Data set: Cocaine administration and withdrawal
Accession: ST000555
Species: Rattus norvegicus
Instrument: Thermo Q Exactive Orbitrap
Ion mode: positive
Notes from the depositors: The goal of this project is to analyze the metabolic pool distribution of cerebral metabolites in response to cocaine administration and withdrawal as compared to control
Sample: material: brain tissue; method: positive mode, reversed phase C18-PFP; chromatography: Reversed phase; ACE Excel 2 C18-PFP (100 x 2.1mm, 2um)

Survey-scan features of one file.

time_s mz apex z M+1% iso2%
199 761.8 4.3e4 - - -
199 913.6 3.8e4 1 90 -
199 463.4 3.4e4 - - -
199 769.1 8.6e4 1 32 -
199 670.9 2.8e4 - - -
200 782.5 7.9e4 - - -
200 768.8 4.5e4 1 61 -
200 807.7 4.3e4 - - -
200 648.4 4.3e4 - - -
200 174.1 3.9e4 - - -
200 800.5 3.2e4 - - -
200 834.8 2.7e4 1 85 -
200 783.2 7.8e4 - - -
200 934.3 5.5e4 - - -
200 671.8 2.9e4 - - -
201 214.0 9.9e4 - - -
201 813.8 6.8e4 - - -
201 788.5 6.5e4 - - -
201 173.0 6.4e4 - - -
201 350.2 5.5e4 1 38 -
201 682.2 4.7e4 1 58 -
201 707.2 3.3e4 - - -
201 875.5 3.0e4 - - -
201 831.7 2.7e4 - - -
201 924.7 6.7e4 1 45 29
201 301.0 4.4e4 - - -
201 702.7 4.3e4 - - -
201 895.2 3.5e4 - - -
201 789.0 6.2e4 - - -
201 896.9 4.9e4 - - -
201 280.1 3.4e4 - - -
201 859.5 3.3e4 - - -
201 842.1 2.8e4 - - -
202 839.5 8.1e4 1 38 -
202 803.6 7.5e4 1 49 20
202 645.1 4.2e4 - - -
202 594.3 4.1e4 1 35 -
202 197.1 1.1e5 - - -
202 187.0 7.6e4 - - -
202 802.5 6.3e4 - - -
202 175.0 4.6e4 - - -
202 860.3 4.6e4 - - -
202 878.4 3.2e4 - - -
202 877.6 3.1e4 - - -
202 265.2 3.0e4 - - -
202 949.4 3.0e4 - - -
202 719.5 2.7e4 - - -
203 757.2 9.4e4 1 34 -
203 777.6 2.9e4 - - -
203 790.1 2.7e4 - - -
203 759.8 9.0e4 - - -
203 756.6 6.9e4 - - -
203 791.1 6.4e4 1 50 29
203 874.7 4.7e4 - - -
203 761.2 4.6e4 - - -
203 315.7 4.0e4 - - -
203 613.4 3.8e4 1 46 -
203 656.1 3.6e4 - - -
204 591.3 3.1e4 - - -
204 847.3 2.8e4 - - -
204 953.8 2.8e4 - - -
204 897.9 2.9e4 - - -
204 664.9 2.8e4 - - -
204 184.2 1.2e5 - - -
204 817.6 9.6e4 - - -
204 881.7 8.1e4 1 56 -
204 292.2 5.0e4 - - -
204 918.9 3.2e4 - - -
204 851.2 2.7e4 - - -
205 244.1 6.8e4 - - -
205 355.2 3.1e4 - - -
205 330.9 2.9e4 - - -
206 372.3 6.0e4 - - -
206 247.1 1.1e5 - - -
206 469.4 9.1e4 - - -
206 263.9 7.6e4 - - -
206 377.2 5.7e4 - - -
206 918.2 3.5e4 - - -
206 930.7 2.7e4 - - -
207 870.4 6.3e4 - - -
207 725.4 3.4e4 - - -
207 892.0 2.8e4 - - -
207 638.5 2.6e4 - - -
207 984.7 3.4e4 1 71 -
207 131.2 3.0e4 - - -
207 823.5 3.0e4 - - -
207 258.1 3.8e4 - - -
207 882.9 3.0e4 - - -
207 881.3 2.9e4 - - -
208 726.4 5.7e4 - - -
208 208.1 4.8e4 - - -
208 732.5 4.4e4 - - -
208 337.9 3.7e4 - - -
208 704.6 3.0e4 - - -
208 748.4 2.9e4 - - -
208 326.5 2.7e4 - - -
208 850.6 5.9e4 - - -
208 959.8 4.3e4 1 53 -
208 318.2 3.9e4 - - -
208 748.9 3.0e4 - - -
209 735.4 5.0e4 - - -
209 918.5 3.3e4 - - -
209 86.4 2.8e4 - - -
209 969.9 2.7e4 - - -
209 708.5 1.3e5 1 38 -
209 449.9 8.1e4 - - -
209 313.1 6.5e4 - - -
209 658.4 5.4e4 - - -
209 425.2 4.3e4 - - -
209 758.1 3.9e4 - - -
209 774.7 3.6e4 - - -
209 841.0 3.6e4 - - -
209 329.9 3.3e4 - - -
209 920.1 3.3e4 - - -
209 352.2 3.3e4 - - -
209 241.1 3.2e4 - - -
209 314.2 2.9e4 - - -
209 83.0 2.7e4 - - -
210 884.3 1.0e5 1 56 -
210 448.9 8.3e4 - - -
210 298.0 5.9e4 - - -
210 311.9 5.7e4 - - -
210 785.0 5.5e4 - - -
210 424.2 5.4e4 - - -
210 797.3 4.9e4 - - -
210 316.0 4.8e4 - - -
210 415.2 4.7e4 - - -
210 775.5 4.5e4 - - -
210 919.7 4.2e4 - - -
210 833.2 3.8e4 - - -
210 269.2 3.5e4 - - -
210 818.3 3.4e4 - - -
210 299.1 3.3e4 - - -
210 600.8 3.2e4 - - -
210 883.6 3.1e4 - - -
210 747.8 2.8e4 - - -
210 924.9 2.8e4 - - -
210 314.8 1.1e5 - - -
210 602.9 1.1e5 - - -
210 359.5 1.0e5 - - -
210 136.2 9.4e4 - - -
210 202.2 9.1e4 - - -
210 604.9 8.0e4 - - -
210 603.9 7.6e4 - - -
210 606.9 7.4e4 - - -
210 382.0 7.4e4 - - -
210 375.6 7.0e4 - - -
210 331.0 6.6e4 - - -
210 423.2 6.4e4 - - -
210 134.2 6.2e4 - - -
210 605.8 6.2e4 - - -
210 579.0 5.5e4 - - -
210 436.9 5.0e4 - - -
210 270.1 4.4e4 - - -
210 758.9 4.1e4 - - -
210 580.1 4.0e4 - - -
210 774.2 3.8e4 - - -
210 760.9 3.5e4 - - -
210 332.1 3.5e4 - - -
210 585.0 3.0e4 - - -
210 750.6 3.0e4 - - -
210 616.0 2.9e4 - - -
210 581.1 2.8e4 - - -
210 446.0 1.0e5 - - -
210 255.2 8.5e4 - - -
210 250.0 7.8e4 - - -
210 447.0 7.4e4 - - -
210 588.5 6.2e4 - - -
210 445.0 5.9e4 - - -
210 592.9 4.7e4 - - -
210 468.4 4.3e4 - - -
210 602.0 4.1e4 - - -
210 426.2 3.9e4 - - -
210 215.1 3.8e4 - - -
210 240.1 3.4e4 - - -
210 822.3 3.3e4 - - -
210 427.2 3.1e4 - - -
210 816.7 2.9e4 - - -
211 179.3 9.1e4 - - -
211 447.9 6.2e4 - - -
211 289.1 4.2e4 - - -
211 422.2 3.0e4 - - -
211 817.2 2.7e4 - - -
211 117.2 4.2e4 - - -
212 685.9 3.2e4 - - -
212 350.1 2.9e4 - - -
212 99.1 2.9e4 - - -
212 144.2 2.8e4 - - -
212 631.0 9.2e4 1 20 -
212 214.0 7.7e4 - - -
212 140.2 4.0e4 - - -
212 895.7 7.7e4 1 30 -
212 260.1 7.6e4 - - -
212 903.5 2.8e4 - - -
213 696.4 9.9e4 1 36 -
213 390.3 8.1e4 1 36 -
213 348.7 8.0e4 1 35 -
213 824.5 5.7e4 - - -
213 188.1 4.1e4 - - -
213 340.3 3.9e4 - - -
213 631.6 3.7e4 - - -
213 889.3 2.9e4 1 59 -
213 301.1 2.7e4 - - -
213 687.2 3.1e4 - - -
214 218.0 6.7e4 - - -
214 416.3 5.4e4 1 16 -
214 399.3 3.6e4 - - -
214 226.1 3.4e4 - - -
214 206.9 5.3e4 - - -
214 212.3 4.2e4 - - -
214 668.7 3.5e4 - - -
214 713.7 3.0e4 - - -
215 209.0 4.2e4 - - -
215 970.5 4.0e4 - - -
215 847.9 3.7e4 - - -
215 287.1 3.5e4 - - -
215 842.6 3.0e4 - - -
215 496.3 2.8e4 - - -
215 208.1 5.0e4 - - -
215 344.2 4.5e4 - - -
215 759.4 3.3e4 - - -
215 343.2 1.0e5 - - -
215 216.2 3.4e4 - - -
215 372.2 3.3e4 - - -
215 346.2 3.2e4 - - -
215 832.1 3.0e4 1 76 -
215 342.3 2.9e4 - - -
215 468.1 2.8e4 - - -
215 225.1 2.8e4 - - -
216 204.2 1.3e5 - - -
216 306.2 9.6e4 1 24 16
216 853.1 8.3e4 1 47 -
216 828.5 5.2e4 - - -
216 221.0 3.3e4 - - -
216 829.2 1.1e5 - - -
216 224.1 4.5e4 - - -
216 690.8 3.2e4 - - -
216 843.5 2.7e4 - - -
217 740.4 7.7e4 1 49 23
217 852.6 6.4e4 - - -
217 745.6 6.0e4 - - -
217 362.2 5.9e4 - - -
217 371.3 3.6e4 - - -
217 688.6 3.2e4 - - -
217 370.8 9.6e4 - - -
217 381.9 5.8e4 - - -
217 746.1 4.0e4 - - -
217 892.5 3.3e4 1 46 -
217 824.0 3.0e4 - - -
218 891.9 5.6e4 - - -
218 438.3 5.1e4 - - -
218 304.1 4.6e4 1 28 -
218 951.6 4.2e4 1 46 -
218 174.2 4.1e4 - - -
218 421.3 3.2e4 - - -
218 438.9 3.1e4 - - -
218 994.1 2.7e4 - - -
218 377.2 4.8e4 - - -
218 972.7 3.2e4 1 77 -
218 162.1 4.9e4 - - -
219 518.4 3.6e4 - - -
219 268.1 3.2e4 - - -
219 896.7 2.8e4 1 66 -
219 273.2 4.1e4 - - -
219 175.0 3.7e4 - - -
219 897.1 3.4e4 - - -
219 938.7 3.3e4 1 64 -
220 352.3 9.1e4 1 26 11
220 235.2 4.1e4 - - -
220 394.3 3.7e4 - - -
220 141.2 3.5e4 - - -
220 213.0 3.2e4 - - -
220 952.9 3.2e4 1 59 -
220 251.1 3.1e4 - - -
221 392.8 1.1e5 - - -
221 403.7 6.5e4 1 19 -
221 384.3 6.4e4 - - -
221 460.4 6.3e4 - - -
221 784.4 4.8e4 1 32 -
221 345.2 4.1e4 - - -
221 279.1 3.0e4 - - -
221 362.1 3.0e4 - - -
221 287.1 2.9e4 - - -
221 158.2 3.3e4 - - -
221 443.4 2.8e4 - - -
221 820.1 6.6e4 1 31 -
221 369.4 2.7e4 - - -
222 540.3 3.5e4 - - -
222 903.3 3.0e4 1 58 -
222 282.7 2.7e4 - - -
222 121.1 3.3e4 - - -
222 909.7 3.0e4 - - -
223 787.1 3.8e4 1 51 -
223 176.1 2.9e4 - - -
223 805.7 4.8e4 - - -
224 416.2 1.1e5 1 36 -
224 401.4 7.9e4 1 37 -
224 290.0 3.8e4 - - -
224 410.1 3.7e4 - - -
224 364.3 3.6e4 - - -
224 806.1 2.9e4 1 52 -
224 429.9 1.1e5 - - -
224 394.3 1.1e5 - - -
224 407.1 9.3e4 - - -
224 321.0 9.0e4 - - -
224 363.2 6.9e4 - - -
224 409.1 6.8e4 - - -
224 430.9 6.6e4 - - -
224 400.1 5.8e4 - - -
224 425.9 5.4e4 - - -
224 408.1 5.1e4 - - -
224 475.3 5.0e4 - - -
224 387.1 4.9e4 1 36 -
224 385.8 4.5e4 - - -
224 399.1 4.2e4 - - -
224 322.0 4.1e4 - - -
224 406.2 4.1e4 - - -
224 190.1 3.8e4 - - -
224 833.5 3.7e4 - - -
224 466.7 3.7e4 - - -
224 398.2 3.7e4 - - -
224 373.1 3.4e4 - - -
224 318.1 3.4e4 - - -
224 393.3 3.4e4 - - -
224 558.9 3.2e4 - - -
224 429.0 3.0e4 - - -
224 461.3 3.0e4 - - -
224 411.1 3.0e4 - - -
224 428.1 2.9e4 - - -
224 397.1 2.9e4 - - -
224 374.2 2.7e4 - - -
224 549.6 2.6e4 - - -
224 414.9 9.1e4 - - -
224 359.2 7.4e4 - - -
224 394.7 5.7e4 - - -
224 828.4 4.6e4 - - -
225 361.2 7.4e4 - - -
225 345.2 6.2e4 - - -
225 276.1 6.1e4 - - -
225 360.2 4.6e4 - - -
225 346.2 4.4e4 - - -
225 362.2 4.0e4 - - -
225 710.8 3.9e4 - - -
225 831.6 3.4e4 1 77 -
225 562.3 3.4e4 - - -
225 312.0 3.3e4 - - -
225 700.6 3.2e4 - - -
225 759.8 3.0e4 - - -
225 316.0 2.7e4 - - -
225 377.1 1.1e5 - - -
225 376.1 8.1e4 - - -
225 92.5 2.9e4 - - -
225 954.8 2.7e4 - - -
225 660.9 2.7e4 - - -
226 874.2 7.7e4 - - -
226 871.8 3.0e4 - - -
226 333.2 2.6e4 - - -
226 185.2 1.1e5 - - -
226 852.1 4.4e4 - - -
226 749.7 4.1e4 - - -
226 903.8 3.8e4 - - -
226 934.6 3.4e4 - - -
226 853.4 3.2e4 - - -
226 504.5 5.2e4 - - -
226 375.1 4.6e4 - - -
226 438.2 4.1e4 - - -
226 250.1 4.0e4 - - -
226 233.1 3.4e4 - - -
226 710.4 2.8e4 - - -
226 341.2 2.7e4 - - -
227 194.2 6.6e4 - - -
227 584.4 5.0e4 1 17 -
227 120.2 2.8e4 - - -
227 83.0 2.7e4 - - -
227 945.1 2.7e4 - - -
227 436.7 8.7e4 - - -
227 447.9 6.0e4 - - -
227 895.0 5.1e4 - - -
227 428.4 5.1e4 - - -
227 884.8 4.7e4 1 62 -
227 910.8 3.6e4 - - -
227 911.9 3.5e4 - - -
227 975.5 2.8e4 - - -
227 919.2 2.7e4 - - -
228 893.5 9.0e4 - - -
228 887.3 8.8e4 1 33 -
228 313.2 5.6e4 - - -
228 892.7 5.5e4 - - -
228 913.3 5.1e4 1 54 -
228 915.4 4.7e4 - - -
228 930.5 4.5e4 - - -
228 904.8 4.2e4 1 57 -
228 910.1 3.5e4 - - -
228 932.0 3.3e4 1 76 -
228 927.6 2.8e4 1 80 -
228 922.8 2.8e4 - - -
228 935.9 2.8e4 1 73 -
228 912.5 2.8e4 - - -
228 906.8 2.7e4 - - -
228 898.2 1.1e5 - - -
